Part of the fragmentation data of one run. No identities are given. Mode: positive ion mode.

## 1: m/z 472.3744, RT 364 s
[104.1099:38.42,110.1017:37.81,184.9216:39.03,216.0770:36.58,236.1457:100.00,240.0870:36.58,263.1681:41.47,287.1971:34.75,311.2671:32.31,312.2560:34.75,368.0516:37.81,428.1855:34.14,454.3403:34.75,456.3541:38.42]

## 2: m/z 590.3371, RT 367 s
[104.1074:35.47,125.0601:16.82,141.0701:17.13,184.0713:21.11,186.0820:17.74,201.1325:17.43,373.2823:17.74,385.2584:24.77,387.2839:34.25,409.2745:22.63,434.8712:18.96,531.2490:100.00,532.2515:35.47,533.4169:17.13]

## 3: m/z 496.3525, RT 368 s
[104.1030:7.74,111.1171:5.08,125.0007:7.59,125.0958:5.32,163.1107:5.63,166.0674:4.85,184.0721:100.00,185.0753:14.07,236.1473:5.47,239.2375:6.34,294.1330:5.32,359.8665:4.61,468.7808:4.69,478.3241:5.63]

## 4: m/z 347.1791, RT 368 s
[107.9637:87.16,133.0973:92.87,151.1458:85.69,156.0354:97.12,159.1195:79.98,164.0602:82.86,166.1392:84.28,195.9616:94.29,212.0070:87.16,237.2159:79.98,266.1406:77.15,276.1522:84.28,291.0521:81.45,345.1919:100.00]

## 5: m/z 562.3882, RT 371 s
[104.1063:100.00,132.0997:39.45,211.0198:8.28,223.0901:8.41,266.0562:11.25,288.9194:7.89,290.1460:8.02,293.2051:8.15,295.1246:7.63,297.1057:8.15,297.2367:7.89,501.2812:21.60,502.2870:12.94,505.2410:8.28]

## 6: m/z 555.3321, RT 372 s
[168.0758:4.95,177.0272:10.82,181.0745:3.20,184.0717:3.74,233.0885:24.39,234.0952:6.79,251.0949:4.70,289.1516:100.00,290.1551:18.86,291.1900:4.22,307.1624:17.46,308.1641:5.82,308.2130:3.15,445.2329:3.64]

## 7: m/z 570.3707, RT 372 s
[104.1077:44.87,105.1114:9.35,184.0710:100.00,185.0797:6.05,199.0351:7.84,239.0737:5.16,243.1219:5.61,248.1405:5.61,257.0187:5.16,305.1614:5.26,387.2961:9.26,465.3143:6.41,550.3275:5.43,552.3386:10.60]

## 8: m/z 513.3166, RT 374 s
[104.1071:100.00,137.0478:31.73,161.0964:34.71,163.1464:43.10,226.9925:35.32,267.1386:46.08,275.0488:32.93,289.1505:35.91,291.2016:31.73,313.1668:69.43,338.0203:37.11,368.2281:44.90,400.1624:31.73,421.3163:35.91]

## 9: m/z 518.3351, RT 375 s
[91.0569:19.21,104.1087:67.09,105.1060:19.87,114.1310:18.24,121.1039:25.42,147.9844:18.24,184.0703:53.76,247.2354:31.93,270.1105:21.17,313.2714:39.09,452.8295:21.17,457.2600:22.80,459.2467:100.00,460.2480:53.08]

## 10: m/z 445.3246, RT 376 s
[157.0176:77.25,174.0998:98.47,184.0757:75.73,186.9408:81.83,189.0146:81.83,191.0695:80.31,214.1246:84.81,228.9063:83.29,238.8154:81.83,247.1666:100.00,249.2046:75.73,263.1523:77.25,317.1384:86.34,355.1548:84.81]

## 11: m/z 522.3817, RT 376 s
[104.1069:8.64,127.0038:4.44,145.0979:4.91,184.0716:100.00,185.0729:10.75,236.1452:16.36,337.1971:4.44,377.2339:4.44,384.1536:5.92,437.1609:4.28,450.2444:4.75,456.2738:4.67,520.2020:5.29,522.3757:31.69]

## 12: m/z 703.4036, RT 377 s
[129.0756:55.78,158.9612:65.28,207.1120:54.72,219.1452:71.61,224.9459:65.28,266.2120:70.55,317.1801:61.06,410.3372:81.06,411.3406:100.00,578.8102:60.00,658.9963:66.33,661.2257:55.78,700.3017:66.33,701.4457:73.72]

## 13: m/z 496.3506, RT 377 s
[104.1068:30.20,151.0405:14.05,153.0750:10.90,184.0702:100.00,185.0773:13.62,236.1512:39.84,258.1111:14.47,262.1395:19.08,297.1338:12.57,330.8464:14.26,384.8170:11.53,405.8713:11.95,427.2435:11.11,494.2297:12.37]

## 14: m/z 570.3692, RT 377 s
[104.1065:21.36,160.9472:12.50,184.0709:100.00,185.0754:20.46,236.0982:14.32,258.1239:12.05,306.1969:12.05,334.2980:12.95,363.2910:12.73,509.2549:37.28,510.2722:22.28,514.3719:11.82,555.3470:15.22,568.3464:18.86]

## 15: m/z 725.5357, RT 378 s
[107.9757:62.19,111.0811:73.16,137.0544:64.64,158.9609:59.75,214.0834:70.71,237.1113:62.19,303.1255:73.16,331.0376:62.19,357.1372:68.27,590.8459:100.00,623.2253:64.64,625.3038:59.75,666.8194:69.49,704.3984:62.19]

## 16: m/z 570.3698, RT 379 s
[104.1076:42.31,133.1041:4.79,184.0723:100.00,185.0757:9.52,186.0803:4.72,258.1101:4.23,304.2012:4.37,387.2848:5.15,387.3198:5.43,445.2681:6.13,504.3564:11.21,517.3010:4.65,523.1248:4.65,552.3427:5.57]

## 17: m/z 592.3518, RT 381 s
[104.1064:51.07,134.0795:11.66,146.9768:19.51,184.0759:9.75,209.0760:9.94,221.1446:10.52,240.0876:12.05,387.2928:18.74,413.0603:10.52,453.1212:13.00,504.3393:10.71,533.2635:100.00,534.2681:21.98,589.4747:10.13]

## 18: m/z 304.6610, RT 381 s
[109.0978:55.97,132.9298:57.48,133.0951:47.77,153.0431:61.94,158.0444:52.99,184.0671:100.00,185.0790:48.49,210.9646:44.78,212.2349:60.44,215.1103:45.51,236.9821:55.97,240.0929:49.25,260.0303:52.23,293.1168:45.51]

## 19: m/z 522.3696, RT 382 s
[104.1062:39.38,121.0992:3.84,124.9966:6.15,181.0297:3.84,184.0715:100.00,185.0735:8.67,236.1479:7.79,258.1063:3.15,339.2860:8.23,418.2940:3.29,433.2907:4.03,445.2669:4.65,504.3469:8.89,522.3632:17.97]

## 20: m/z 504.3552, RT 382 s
[104.1070:50.49,131.0820:8.18,146.9828:14.43,168.0715:17.07,184.0729:11.51,239.0737:8.04,242.1175:8.60,300.8986:8.46,315.1134:10.13,331.2192:8.60,392.8344:8.87,401.2423:12.34,445.2686:100.00,446.2715:19.69]

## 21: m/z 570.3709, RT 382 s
[104.1047:100.00,124.9974:16.80,135.1114:21.95,147.0775:17.08,184.0709:64.50,207.0203:18.43,279.0533:17.61,465.3178:17.35,467.3091:23.57,481.3116:22.50,482.2735:18.70,500.9671:16.53,504.3448:22.50,509.2753:25.46]

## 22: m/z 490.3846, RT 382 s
[104.1064:100.00,105.1095:32.99,132.1018:75.29,181.0799:26.81,195.0014:35.04,237.1083:30.94,256.9932:31.45,264.8984:33.50,293.1231:31.45,333.2688:31.96,384.1964:27.33,429.2243:26.81,440.3666:34.53,488.2526:30.94]

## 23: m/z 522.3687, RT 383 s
[95.0845:4.28,104.1066:28.08,124.9976:6.23,184.0716:100.00,185.0753:11.52,234.9256:3.98,236.1480:8.97,237.1529:4.04,241.1928:3.80,489.3181:3.92,504.3439:6.89,504.3597:4.16,505.3551:3.98,522.3724:15.73]

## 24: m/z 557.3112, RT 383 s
[95.0860:18.26,109.0994:27.12,123.1148:36.35,190.9982:11.65,221.2238:35.64,223.1409:11.13,239.2366:79.49,240.2382:23.66,257.2465:24.87,275.2552:20.18,313.2722:100.00,314.2761:22.44,331.2799:16.87,555.3594:17.21]

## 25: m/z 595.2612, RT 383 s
[119.0842:52.54,164.9306:66.07,202.0482:48.31,264.9634:100.00,282.9838:79.65,288.9238:62.69,290.1294:50.85,300.9920:55.07,369.2206:62.69,369.2538:51.69,376.0331:55.92,492.2722:50.85,505.7516:67.76,535.2870:82.19]

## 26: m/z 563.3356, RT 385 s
[104.1059:100.00,107.0910:58.28,132.0994:54.79,220.9359:46.11,241.2428:53.05,265.0031:49.56,277.1824:45.23,316.9225:46.98,362.8713:47.85,393.4514:56.54,408.7445:46.98,446.2641:46.11,515.8190:48.72,545.2321:47.85]

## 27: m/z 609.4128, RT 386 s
[179.0667:11.93,184.0669:16.66,200.9492:17.99,284.1303:11.93,310.2121:13.07,333.2032:52.82,378.8910:11.74,446.3729:12.12,547.3995:100.00,548.4005:48.86,565.4076:47.15,567.4055:14.20,606.4005:22.73,607.4021:16.47]

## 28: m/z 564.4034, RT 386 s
[104.1070:100.00,133.0998:19.05,158.9591:19.69,189.1272:16.19,213.0983:21.58,226.9447:16.50,231.1344:15.56,238.1735:20.32,249.1391:16.50,298.9107:18.73,345.1638:23.49,393.0918:20.96,481.2299:17.46,505.1391:15.87]

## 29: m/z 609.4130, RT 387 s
[116.0997:41.67,207.0952:38.45,258.0348:35.89,269.2279:39.11,280.2320:35.89,289.1033:46.78,342.2267:42.30,389.2478:37.18,519.3012:37.18,538.2576:87.18,542.1544:37.82,547.4055:100.00,548.4056:81.41,566.3942:57.04]

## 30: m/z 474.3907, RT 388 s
[60.0875:16.62,100.1134:18.80,107.9699:15.26,162.1109:15.53,166.1650:14.99,189.1490:16.89,236.1458:100.00,237.1546:19.61,239.1758:17.44,313.2736:32.15,332.1514:15.53,405.1494:17.16,456.1173:16.08,456.3722:22.62]

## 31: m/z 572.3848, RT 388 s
[73.9218:6.01,104.1068:49.80,105.1156:5.80,136.1222:6.41,184.0728:100.00,185.0747:12.12,258.1108:9.27,277.0891:6.62,374.2679:6.21,410.8711:7.74,420.1652:6.72,523.3305:6.01,554.3615:11.81,555.3659:6.11]

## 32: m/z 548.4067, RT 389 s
[88.0232:53.57,105.1106:43.31,124.0430:40.95,137.0968:44.90,144.1002:76.39,169.0791:40.95,184.0738:44.90,214.9878:48.85,223.0310:46.47,236.1532:100.00,297.0758:43.31,383.2342:53.57,487.3040:44.11,530.4157:41.75]

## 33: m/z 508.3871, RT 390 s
[104.1063:100.00,125.0005:17.36,176.9896:16.08,184.0704:87.79,188.9109:16.08,195.0036:29.59,220.9346:20.58,244.2003:15.76,251.0179:15.76,251.1377:20.58,327.3195:16.72,353.8363:19.93,373.0790:16.08,492.3543:18.65]

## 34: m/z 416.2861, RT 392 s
[127.1141:5.31,138.0494:4.39,142.1196:5.14,145.0193:4.89,159.1223:4.89,178.1572:4.72,190.9820:5.06,267.1098:4.39,320.8887:4.64,336.1391:4.97,356.1392:4.30,356.2550:100.00,357.2618:19.81,358.2627:7.67]

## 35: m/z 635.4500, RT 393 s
[109.0646:57.97,120.0810:76.14,158.9666:64.81,227.9532:61.37,237.1579:56.85,277.1721:65.93,282.9238:70.46,283.2386:84.15,331.1729:57.97,354.2335:64.81,372.2301:61.37,392.8748:65.93,465.2502:69.34,633.3846:100.00]

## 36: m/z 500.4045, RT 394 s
[104.1066:100.00,113.0535:31.51,126.0035:27.08,144.1050:25.60,158.9691:40.89,159.0670:28.08,174.0844:32.50,225.0717:27.57,230.1611:32.99,236.1468:60.09,246.2168:28.08,247.1308:31.02,332.8991:27.57,461.2323:30.05]

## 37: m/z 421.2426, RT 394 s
[68.9076:21.52,141.0846:19.53,146.9091:21.52,146.9805:96.68,147.9869:17.88,148.9788:19.20,149.0218:36.43,203.0441:62.26,221.0533:100.00,241.1815:17.55,295.1515:19.53,321.1404:91.70,322.1513:64.89,340.3666:20.86]

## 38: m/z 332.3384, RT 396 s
[91.0545:39.87,92.0584:9.12,107.0848:5.33,111.1171:4.68,123.0793:4.52,124.1118:4.68,136.1096:14.04,137.0971:8.56,160.9197:5.17,178.1567:10.09,226.0371:4.76,240.2667:100.00,241.2689:35.28,312.2695:4.60]

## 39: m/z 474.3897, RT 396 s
[112.9900:11.43,132.0800:14.14,144.0993:12.06,151.0383:12.27,181.0910:11.64,233.9629:13.31,236.1479:100.00,305.1988:11.43,353.2003:15.38,369.2967:17.26,407.2140:12.06,456.3717:33.06,457.3817:13.10,472.4005:12.68]

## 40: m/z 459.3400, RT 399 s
[96.0846:55.31,109.0977:52.40,246.9509:66.95,255.0827:65.04,265.1352:51.43,276.0959:59.20,287.1234:42.71,295.1167:53.37,331.2086:49.51,353.1924:54.34,357.1870:41.74,363.1774:47.57,376.1834:57.26,457.2965:100.00]

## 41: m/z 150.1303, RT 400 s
[91.0559:4.60,92.0473:2.27,94.0785:3.66,103.0550:2.30,106.0609:3.11,107.0734:5.11,120.0807:19.53,121.0819:3.59,122.0984:2.06,134.0957:48.49,135.1037:100.00,136.1080:10.93,148.1115:3.21,150.1273:27.71]

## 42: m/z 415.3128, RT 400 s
[104.8988:82.05,159.1126:86.56,196.0795:95.49,205.1187:100.00,224.9321:62.67,239.1212:64.18,250.1776:74.63,302.0994:61.19,311.0619:61.19,329.1272:89.51,331.2210:70.16,336.1653:65.66,358.2350:80.57,373.1626:80.57]

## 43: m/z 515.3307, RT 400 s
[104.1075:52.52,125.0896:47.48,158.9604:51.50,182.0221:64.61,241.1443:52.52,252.1331:50.50,296.1070:55.55,313.2666:58.57,321.2104:55.55,381.2511:64.61,443.8171:77.76,459.2867:100.00,486.2563:50.50,512.2867:57.57]

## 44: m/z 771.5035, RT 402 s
[226.9580:9.18,251.1361:8.53,267.1696:10.47,297.2218:11.11,336.1699:8.53,444.2586:11.43,452.3576:9.01,457.2130:8.86,504.3236:11.11,505.3343:8.70,637.2307:8.86,767.6438:9.18,768.4104:8.86,771.4930:100.00]

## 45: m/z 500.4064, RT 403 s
[105.0701:22.43,113.0052:14.74,144.0983:17.52,147.0977:12.82,158.9696:12.39,231.1501:13.46,236.1493:100.00,237.1542:28.21,371.1565:15.81,381.1384:14.31,482.3867:36.54,483.3823:34.60,484.3814:16.67,498.2831:13.25]

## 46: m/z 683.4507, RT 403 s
[199.1766:90.27,217.1035:73.62,243.9463:83.30,305.2311:69.46,314.1549:73.62,351.8936:83.30,366.8788:72.22,388.2152:73.62,432.2998:69.46,466.8327:74.98,496.1676:69.46,519.1611:100.00,597.1849:84.71,649.1406:69.46]

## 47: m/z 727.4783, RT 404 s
[177.0590:77.28,205.0782:89.41,226.9488:77.28,263.1626:78.74,289.1673:77.28,319.2151:81.81,351.8851:89.41,357.1914:90.87,447.2774:93.94,465.3018:100.00,514.8607:89.41,577.2086:80.28,666.4010:80.28,725.4362:84.81]

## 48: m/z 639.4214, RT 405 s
[164.9206:77.95,173.1299:62.35,223.1471:75.37,224.9882:62.35,262.9301:68.84,330.2284:81.86,371.8348:71.46,395.2493:81.86,418.8937:64.97,460.2029:88.35,532.8207:63.64,613.4097:100.00,636.4337:67.55,637.3579:66.26]

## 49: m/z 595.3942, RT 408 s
[183.0571:3.64,187.0450:4.58,191.0703:3.91,233.1057:3.70,283.1520:3.57,301.1323:3.57,315.1713:3.70,321.2433:3.78,363.0838:4.51,392.8676:3.70,418.8414:4.31,419.1021:4.72,469.2562:3.84,595.3876:100.00]

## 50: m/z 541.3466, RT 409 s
[104.1130:48.26,123.1136:53.42,135.0813:42.24,201.0929:50.85,201.9574:43.10,201.9857:43.95,205.1217:100.00,206.1307:40.50,245.1463:43.10,269.0576:45.66,402.1748:41.36,424.9797:44.81,443.1357:45.66,459.0240:45.66]

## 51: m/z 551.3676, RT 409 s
[184.0711:89.72,185.0718:31.99,199.0829:20.96,208.1127:19.49,228.0849:20.22,263.1425:20.96,379.1574:20.22,443.2069:19.86,488.2714:20.22,489.2513:22.07,490.3922:23.17,509.1671:20.22,548.2704:26.10,549.2165:100.00]

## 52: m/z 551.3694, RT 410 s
[184.0712:100.00,224.0777:17.19,232.9038:16.91,237.0374:15.21,239.0887:16.63,262.9225:16.33,288.9212:26.77,321.2058:16.33,351.1522:16.33,467.2552:15.49,491.3217:21.13,533.1951:17.47,548.2211:27.33,549.2179:71.84]

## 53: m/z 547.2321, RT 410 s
[104.1081:95.27,127.1471:82.36,144.0758:65.89,166.9912:61.16,168.9491:64.72,184.0748:71.79,235.1720:64.72,239.0918:100.00,273.2256:64.72,307.1094:64.72,327.0844:68.23,481.3413:68.23,487.2653:75.29,545.3732:61.16]

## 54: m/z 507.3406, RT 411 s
[107.9675:87.02,164.1075:100.00,169.0811:84.84,170.1126:65.26,174.0889:77.23,179.0659:73.93,214.1154:61.97,229.1859:66.33,334.2318:65.26,345.1994:66.33,426.2312:60.90,428.0575:60.90,491.2820:63.08,505.3607:81.54]

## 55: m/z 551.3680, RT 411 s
[90.9751:49.07,107.9668:49.07,114.8463:50.00,184.0719:89.05,185.0789:51.82,295.2090:55.45,339.0894:50.89,377.1916:45.43,425.1975:51.82,435.3031:55.45,472.3552:61.79,495.3013:58.15,535.3494:47.25,549.2110:100.00]

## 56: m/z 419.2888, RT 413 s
[112.0528:40.67,128.0762:37.33,129.9978:36.00,141.0515:44.67,142.0552:34.00,157.0604:33.33,161.0941:27.33,171.0612:32.00,185.0766:34.67,218.9750:32.00,293.1329:100.00,307.1667:32.00,351.1837:34.67,414.0646:31.33]

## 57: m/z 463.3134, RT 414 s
[107.0828:27.84,107.9702:25.23,184.0683:28.26,199.0922:41.31,226.9512:23.92,236.1389:30.44,249.1962:27.84,259.9476:25.23,268.0901:27.39,294.3159:100.00,312.3281:46.52,337.1602:31.30,386.2332:29.13,422.2412:26.53]

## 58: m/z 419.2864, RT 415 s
[109.1002:73.18,127.0066:86.56,142.0581:76.14,191.0235:83.60,212.0338:82.12,282.9177:74.66,293.1272:71.64,319.0166:100.00,333.1759:79.10,335.1842:88.10,337.1875:85.08,350.7555:67.20,359.1544:86.56,360.2075:71.64]

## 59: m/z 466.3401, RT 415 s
[109.0960:14.54,149.0227:13.67,165.0641:12.59,198.2254:13.23,294.3149:100.00,295.3152:30.59,295.3521:14.32,312.3259:68.55,321.2029:14.32,355.2838:13.01,392.2894:24.51,463.3055:32.10,464.3141:18.43,464.3759:12.79]

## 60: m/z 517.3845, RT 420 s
[191.0645:73.09,212.9996:76.91,244.0265:76.91,315.1179:65.39,334.8922:61.52,342.0099:100.00,355.2495:61.52,423.8329:73.09,429.2049:75.62,444.2647:62.81,496.4102:62.81,502.9008:64.10,514.4093:67.92,515.4254:65.39]

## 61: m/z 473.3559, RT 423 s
[112.9930:89.69,124.9511:69.08,150.0638:70.55,177.0878:83.78,195.1127:73.54,199.0717:73.54,236.1441:72.01,291.1334:73.54,319.1611:73.54,322.1583:100.00,330.2133:80.85,352.0860:100.00,371.2548:76.46,471.2563:85.24]

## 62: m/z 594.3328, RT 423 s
[196.9378:36.54,235.1634:36.54,262.9264:39.75,319.2144:39.75,348.1498:37.19,380.1942:62.17,392.8793:55.16,456.2357:45.53,490.2530:60.25,524.3045:41.68,537.2204:38.47,545.7509:52.59,576.3103:100.00,577.3023:48.07]

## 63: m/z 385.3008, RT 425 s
[105.0719:81.63,106.0760:96.65,111.0481:83.31,116.9139:74.99,142.9321:100.00,199.1453:96.65,206.9980:76.66,262.9303:94.97,295.2097:83.31,317.2165:79.96,319.1975:93.30,326.1652:94.97,343.1371:73.31,366.0436:74.99]

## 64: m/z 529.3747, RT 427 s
[109.0999:43.87,171.0803:31.54,217.0912:37.44,220.0948:47.29,233.0749:31.54,262.1143:30.55,305.9086:30.55,315.1672:30.06,387.2892:32.03,433.1970:31.05,468.3333:30.55,497.3342:100.00,498.3350:57.67,499.3549:93.61]

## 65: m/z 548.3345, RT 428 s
[173.0738:57.72,200.9465:48.82,209.0703:30.98,297.2440:29.57,308.1458:56.82,380.1694:100.00,475.2929:33.80,476.3001:45.53,486.3140:36.13,509.1034:40.83,530.3063:35.66,532.3013:28.64,533.2818:28.17,546.3343:38.48]

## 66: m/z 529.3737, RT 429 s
[135.0031:17.88,200.1040:22.12,221.0955:17.88,273.1906:19.70,293.1307:20.61,302.1691:22.43,317.1347:18.49,331.1730:17.58,342.2637:17.27,374.2719:17.27,497.3321:100.00,498.3342:41.22,499.3520:62.45,500.3567:37.88]

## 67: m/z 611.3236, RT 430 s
[193.0834:68.08,200.9592:68.08,226.9507:68.08,275.2702:68.08,287.2722:62.49,294.2835:88.87,297.1755:73.62,315.2202:90.28,325.2024:73.62,351.2656:68.08,353.1256:72.21,367.1484:90.28,498.8563:100.00,593.3957:77.79]

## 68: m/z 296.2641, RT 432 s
[96.0474:6.70,97.0330:6.58,98.1063:6.81,107.0886:9.58,111.0808:10.97,122.1021:7.51,126.0613:7.16,135.1174:12.82,139.0744:7.28,142.0853:100.00,187.1504:12.35,220.2101:7.97,221.0141:7.16,225.1638:6.58]

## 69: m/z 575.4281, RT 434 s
[97.1077:48.12,104.1031:52.84,111.1144:66.99,123.1147:100.00,137.1272:49.04,140.0723:55.64,149.1269:50.92,158.9677:53.76,183.2050:49.04,184.0653:51.88,288.9192:50.00,319.2436:65.07,379.3990:50.92,458.2368:52.84]

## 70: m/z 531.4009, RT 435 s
[117.0693:82.49,134.0295:75.00,158.9672:54.99,166.0015:72.50,226.9485:73.73,231.1201:66.24,236.1505:67.47,247.2025:61.25,300.9142:58.76,324.8970:69.96,352.1963:54.99,471.2986:56.22,497.3168:62.48,529.3577:100.00]

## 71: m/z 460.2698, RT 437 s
[116.0035:100.00,220.9288:90.19,250.9368:82.00,259.0469:73.77,303.1102:100.00,319.0808:67.21,331.2535:72.14,345.3682:80.33,349.2626:73.77,397.1081:88.56,405.3642:90.19,414.3450:78.70,421.1217:75.44,428.2334:70.51]

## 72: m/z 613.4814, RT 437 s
[133.1001:63.88,144.0720:73.48,173.0806:60.22,185.0905:60.22,200.9492:61.46,289.1583:66.24,297.1729:100.00,340.2646:61.46,341.2455:68.65,377.2009:84.33,476.2582:63.88,487.2749:61.46,513.2646:62.64,577.3726:65.06]

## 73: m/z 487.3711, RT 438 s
[110.0687:42.65,145.0456:47.56,157.1003:42.65,214.9647:52.48,220.9349:45.93,226.9628:42.65,318.2061:42.65,319.2045:46.73,367.1944:100.00,367.2325:62.30,367.3393:44.29,368.2095:50.84,405.1990:55.75,482.7943:56.59]

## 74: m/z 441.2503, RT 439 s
[124.9468:88.04,147.0779:77.59,199.1451:76.12,258.1405:86.57,260.9460:92.53,264.0544:88.04,287.2351:80.62,327.0966:88.04,359.0971:95.51,363.6599:85.06,367.1675:77.59,379.1777:85.06,408.2130:100.00,439.2366:89.55]

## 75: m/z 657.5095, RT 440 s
[200.0364:79.02,234.1121:72.55,254.1304:90.33,294.9394:98.37,312.2591:75.82,333.0517:93.53,343.1627:72.55,357.2387:83.86,417.1602:74.18,436.9289:87.13,498.9052:83.86,549.9678:82.22,585.0767:100.00,655.3906:79.02]

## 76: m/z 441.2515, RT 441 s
[90.9755:66.65,145.1011:61.72,176.9722:83.94,181.0809:64.21,262.1345:74.07,304.8279:65.43,317.1889:62.94,341.0508:69.14,368.1685:62.94,381.2201:58.01,410.2586:100.00,411.3245:76.56,425.2201:61.72,439.1004:70.36]

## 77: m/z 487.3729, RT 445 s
[88.0755:80.61,107.0867:89.59,205.1931:89.59,259.0621:80.61,310.0403:76.15,311.7668:100.00,317.2139:74.66,328.8987:83.58,331.2380:73.17,375.2542:76.15,402.2834:71.69,427.9974:79.12,467.2527:91.08,467.3043:73.17]

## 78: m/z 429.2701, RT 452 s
[158.9626:56.36,160.8939:67.01,162.9401:62.75,171.0043:56.36,177.1219:60.62,189.0117:94.70,223.1344:58.49,226.9518:59.58,301.0640:59.58,317.1321:100.00,318.1375:81.92,318.1907:82.96,347.2029:61.71,427.3128:61.71]

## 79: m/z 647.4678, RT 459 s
[226.9498:21.11,243.9477:17.86,259.1297:69.18,311.2198:53.91,317.1725:22.08,359.2188:100.00,360.2231:24.02,361.2218:34.72,375.2798:19.15,378.2246:17.86,378.3241:19.80,393.8877:19.80,503.2155:18.17,551.2825:18.17]

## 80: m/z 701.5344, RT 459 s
[226.9485:100.00,259.1669:55.92,270.9736:48.84,294.9280:50.40,316.0852:39.38,369.2932:46.46,377.2061:46.46,385.1326:40.18,414.1802:40.94,497.0157:46.46,540.9006:44.11,590.7734:40.94,635.3721:51.19,642.2886:40.18]

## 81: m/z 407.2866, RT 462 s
[109.1051:44.75,117.1445:43.63,145.1010:33.14,149.0219:100.00,149.1297:32.05,177.1601:30.93,189.1660:34.82,213.0843:33.70,232.9297:31.49,242.9215:34.82,281.1732:41.42,295.1537:59.67,296.2383:34.82,310.0447:32.61]

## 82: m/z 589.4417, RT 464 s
[95.0729:67.92,114.0310:73.06,125.1270:100.00,152.0795:64.10,191.0230:88.44,200.9493:67.92,249.1106:89.71,294.1911:96.12,313.2090:76.94,329.1969:82.02,379.3951:76.94,507.3098:65.37,533.1096:65.37,560.8674:82.02]

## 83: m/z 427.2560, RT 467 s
[121.0598:16.14,124.9955:13.70,149.0366:12.96,161.0961:12.72,167.1019:100.00,170.0013:12.96,173.0771:12.47,189.0160:45.00,226.9561:12.72,301.1369:33.50,302.1476:23.47,315.1190:62.60,316.1170:22.74,319.1502:14.43]

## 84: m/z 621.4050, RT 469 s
[198.1009:65.93,288.1926:57.42,345.9615:58.51,355.2277:58.51,366.2056:62.73,367.2008:67.01,417.1584:58.51,450.9321:60.62,467.2876:100.00,474.2374:61.70,515.2333:73.36,536.2324:58.51,564.2407:78.71,583.2752:55.31]

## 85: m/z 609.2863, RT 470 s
[107.0429:37.50,181.0874:41.24,200.9497:79.99,235.0893:41.88,251.1333:35.01,311.1821:34.37,336.9232:40.63,428.3205:38.14,471.1128:38.14,477.2189:35.01,485.2346:34.37,559.2382:44.37,583.1687:36.25,591.2686:100.00]

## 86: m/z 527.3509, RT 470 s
[160.1096:15.06,211.0306:11.57,275.1262:57.23,276.1289:13.10,299.0638:12.23,317.1334:100.00,325.2795:11.57,335.1452:36.25,345.2026:12.45,357.2157:22.49,363.1077:12.01,388.2473:14.42,399.2392:21.18,469.4382:17.69]

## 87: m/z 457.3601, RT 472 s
[94.0644:63.03,173.1346:63.03,176.0799:51.10,194.9318:53.28,195.0985:50.00,203.0249:50.00,250.0564:47.82,270.1194:45.65,343.0952:53.28,343.2021:100.00,376.1597:52.18,396.2496:43.47,455.2366:47.82,455.3271:58.68]

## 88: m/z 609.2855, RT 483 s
[200.9507:86.49,207.0970:24.01,331.2110:21.84,351.2152:24.01,486.1953:21.84,506.2866:30.58,531.2410:40.17,532.2436:30.14,550.2573:30.14,560.2780:24.01,570.2741:24.90,591.2616:100.00,592.2552:25.77,593.2654:23.14]

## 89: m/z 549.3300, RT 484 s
[253.1474:6.73,299.1201:7.40,311.1255:7.81,315.0748:7.94,320.1717:7.67,349.2165:6.73,355.1100:6.73,357.1316:100.00,358.1357:12.78,359.1277:11.57,412.1967:6.87,437.1861:8.88,481.2525:13.87,549.3239:11.17]

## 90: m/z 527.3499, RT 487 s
[128.9487:6.37,273.1433:6.48,275.1248:72.02,276.1288:16.93,317.1369:100.00,318.1379:21.91,319.1488:13.15,335.1471:97.80,336.1541:20.32,371.1972:6.27,389.1981:6.67,399.2539:6.77,457.3022:6.37,459.2660:8.67]

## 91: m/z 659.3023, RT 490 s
[261.0643:40.30,284.9118:35.26,320.8663:42.46,326.2361:35.99,339.2899:100.00,340.2901:37.42,345.2037:35.26,349.2386:36.69,352.0523:35.26,352.2129:38.15,378.9095:74.84,401.1059:37.42,503.3057:38.85,657.5023:37.42]

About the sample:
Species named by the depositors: Scleractinia
Acquired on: maXis
Preparation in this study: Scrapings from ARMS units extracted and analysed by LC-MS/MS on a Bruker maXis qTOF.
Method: maXis qTOF LC-MS
Setting: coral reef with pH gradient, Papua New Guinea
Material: ARMS unit scrapings
Study: Papua New Guinea pH gradient ARMS
Accession: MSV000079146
